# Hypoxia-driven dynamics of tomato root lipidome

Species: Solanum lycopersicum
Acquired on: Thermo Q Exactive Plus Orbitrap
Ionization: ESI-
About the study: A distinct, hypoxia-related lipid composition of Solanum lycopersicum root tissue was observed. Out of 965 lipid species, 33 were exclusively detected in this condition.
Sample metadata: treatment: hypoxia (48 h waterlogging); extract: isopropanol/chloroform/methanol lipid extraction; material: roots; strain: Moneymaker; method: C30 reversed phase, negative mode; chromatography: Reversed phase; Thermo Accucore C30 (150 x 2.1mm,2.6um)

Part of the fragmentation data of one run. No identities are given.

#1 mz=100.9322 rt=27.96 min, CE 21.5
99.9243/0.32
100.9245/0.42
100.9321/1.00
100.9445/0.31

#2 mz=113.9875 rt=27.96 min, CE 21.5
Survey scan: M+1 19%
59.0486/0.04
65.0725/0.02
68.9942/1.00
69.9976/0.95
70.0205/0.07
97.9298/0.06
113.9877/0.20

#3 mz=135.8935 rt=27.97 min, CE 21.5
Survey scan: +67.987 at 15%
55.0466/0.07
70.0109/0.06
135.8936/1.00

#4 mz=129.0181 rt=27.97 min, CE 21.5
70.9467/1.00
71.8870/0.19
85.0280/0.42
129.0181/0.35

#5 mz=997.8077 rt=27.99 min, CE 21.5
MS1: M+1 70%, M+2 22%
71.1357/0.50
71.1398/1.00
86.9152/0.29
277.8031/0.28

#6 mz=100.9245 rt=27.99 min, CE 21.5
54.0520/0.03
57.0327/0.04
100.9245/1.00

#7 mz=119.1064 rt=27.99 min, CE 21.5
61.9867/0.29
100.9241/1.00

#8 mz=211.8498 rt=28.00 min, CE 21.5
118.9228/0.82
179.8581/1.00
180.8582/0.51
211.8486/0.17

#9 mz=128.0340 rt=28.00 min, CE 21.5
60.9823/0.19
71.1395/0.45
71.1448/0.49
71.1481/0.39
75.6081/0.18
90.9505/0.20
128.0345/1.00

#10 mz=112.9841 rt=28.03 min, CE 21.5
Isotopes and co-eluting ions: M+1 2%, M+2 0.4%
68.9942/1.00
112.9842/0.10

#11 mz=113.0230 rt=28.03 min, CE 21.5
68.9942/1.00

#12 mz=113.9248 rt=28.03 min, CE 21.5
57.0330/0.02
59.0486/0.04
68.9942/1.00
69.9976/0.92
90.0230/0.02
97.9302/0.03
113.9248/0.33

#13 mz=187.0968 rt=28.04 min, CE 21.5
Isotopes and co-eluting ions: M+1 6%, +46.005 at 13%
99.9247/0.04
115.9190/0.05
116.1473/0.03
119.9039/0.03
125.0958/0.43
142.8969/0.11
143.8978/0.12
158.8918/0.17
159.8928/0.20
187.0968/1.00

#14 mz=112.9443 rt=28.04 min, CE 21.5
68.9942/1.00

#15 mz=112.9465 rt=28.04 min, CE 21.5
68.9942/1.00

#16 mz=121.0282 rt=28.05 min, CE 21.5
52.1301/0.04
70.5008/0.24
72.2145/0.03
76.3990/0.03
121.0281/1.00

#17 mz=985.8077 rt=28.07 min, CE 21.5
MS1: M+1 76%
69.5607/1.00
88.4264/0.07
90.5097/0.07
201.0743/0.09
203.6196/0.07
373.2449/0.09

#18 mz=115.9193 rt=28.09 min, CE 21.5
99.9243/0.13
115.9193/1.00

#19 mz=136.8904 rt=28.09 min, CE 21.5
52.9980/0.02
93.0332/0.13
93.0442/0.07
136.8904/1.00

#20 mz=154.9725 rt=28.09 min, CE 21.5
58.9900/0.14
60.9856/0.25
68.9942/0.16
112.9841/1.00
154.9726/0.03

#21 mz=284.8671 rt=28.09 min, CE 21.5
88.9134/0.03
112.9842/0.21
158.8894/0.08
183.8974/0.03
252.8768/1.00
253.1984/0.03
284.8675/0.05

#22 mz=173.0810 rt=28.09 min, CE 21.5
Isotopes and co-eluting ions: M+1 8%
59.0121/0.06
70.0607/0.50
111.0803/0.49
112.9844/0.08
129.0536/0.06
129.8779/0.28
173.0810/1.00

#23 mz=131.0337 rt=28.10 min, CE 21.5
87.0437/1.00
99.9243/0.62
113.9247/0.98
131.0338/0.36

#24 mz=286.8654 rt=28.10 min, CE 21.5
65.9959/0.04
81.1135/0.05
112.9841/0.22
160.8876/0.07
223.0271/0.05
227.8610/0.05
254.8750/1.00

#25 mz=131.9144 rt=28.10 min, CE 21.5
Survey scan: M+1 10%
65.0805/0.03
99.9243/0.13
100.9321/0.06
115.9193/1.00

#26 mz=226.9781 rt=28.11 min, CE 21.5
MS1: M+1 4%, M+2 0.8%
68.9942/0.08
112.9842/1.00

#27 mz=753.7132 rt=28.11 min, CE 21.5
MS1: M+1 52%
132.9679/0.01
396.8289/0.01
577.6038/0.01
709.7232/0.04
748.5583/0.01
753.7127/1.00

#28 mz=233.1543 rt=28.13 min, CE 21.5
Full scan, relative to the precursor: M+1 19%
70.0615/0.17
112.9842/0.05
138.1673/0.02
138.9989/0.11
158.8852/0.02
188.9423/0.03
201.9404/0.04
207.1405/0.02
225.0882/0.02
233.1543/1.00

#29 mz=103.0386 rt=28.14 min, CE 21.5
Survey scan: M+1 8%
57.0330/1.00
59.0486/0.31
61.9869/0.15
96.1268/0.08
103.0387/0.33

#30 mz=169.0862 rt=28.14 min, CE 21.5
112.9942/0.08
125.0959/1.00
169.0859/0.40
